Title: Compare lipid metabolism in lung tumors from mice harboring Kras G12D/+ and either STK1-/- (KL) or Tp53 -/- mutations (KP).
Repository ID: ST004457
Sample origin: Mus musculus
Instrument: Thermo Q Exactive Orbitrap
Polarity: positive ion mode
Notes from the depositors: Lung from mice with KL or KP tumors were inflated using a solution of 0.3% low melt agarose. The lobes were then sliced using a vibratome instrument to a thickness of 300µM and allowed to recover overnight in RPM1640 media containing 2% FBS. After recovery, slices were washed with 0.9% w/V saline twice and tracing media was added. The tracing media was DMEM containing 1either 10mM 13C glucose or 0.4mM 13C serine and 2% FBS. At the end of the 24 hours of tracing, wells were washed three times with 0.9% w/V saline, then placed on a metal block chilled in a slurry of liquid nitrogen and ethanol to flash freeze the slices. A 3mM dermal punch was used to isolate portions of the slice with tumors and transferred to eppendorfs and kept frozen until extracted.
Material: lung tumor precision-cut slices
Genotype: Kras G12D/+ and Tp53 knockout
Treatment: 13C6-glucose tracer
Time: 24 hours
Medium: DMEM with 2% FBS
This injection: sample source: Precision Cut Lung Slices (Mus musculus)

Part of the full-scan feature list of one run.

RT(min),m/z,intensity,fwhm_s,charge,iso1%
14.14,839.779,1.7e6,8,-,-
14.14,1652.373,8.3e5,6,1,101
14.14,799.668,5.5e5,8,-,-
14.14,901.715,4.8e5,7,1,55
14.15,528.498,4.7e5,7,-,-
14.15,853.733,4.7e5,6,-,-
14.16,1656.407,1.8e6,6,1,111
14.16,826.667,6.5e5,5,1,45
14.18,808.621,8.1e5,7,-,-
14.18,1459.288,5.1e5,5,1,96
14.18,636.628,5.0e5,5,-,-
14.19,628.633,6.5e5,5,1,42
14.19,620.656,5.1e5,7,-,-
14.19,612.628,5.0e5,4,-,-
14.20,644.595,3.3e6,5,1,42
14.20,608.616,2.0e6,5,1,40
14.20,586.591,6.7e5,4,1,36
14.20,616.642,4.6e5,6,1,53
14.21,681.660,6.1e5,3,-,-
14.21,634.652,5.8e5,5,1,42
14.21,640.673,5.8e5,6,1,49
14.21,879.670,5.2e5,8,-,-
14.21,618.649,4.8e5,6,-,-
14.22,863.696,4.8e6,8,1,48
14.22,626.626,2.1e6,5,1,36
14.22,1266.200,5.2e5,4,1,84
14.22,876.683,5.0e5,10,1,53
14.23,647.561,7.8e5,4,-,-
14.23,1015.757,6.2e5,12,-,-
14.23,880.675,5.6e5,10,-,-
14.23,610.622,5.1e5,6,1,48
14.23,664.587,3.0e6,7,1,52
14.23,636.656,1.7e6,6,-,-
14.24,677.654,2.7e6,5,1,45
14.24,874.653,2.3e6,84,-,-
14.24,1270.235,1.2e6,5,1,93
14.24,1292.217,1.2e6,5,1,106
14.24,539.530,6.3e5,5,-,-
14.24,619.652,5.9e5,5,-,-
14.25,893.732,2.6e6,12,-,-
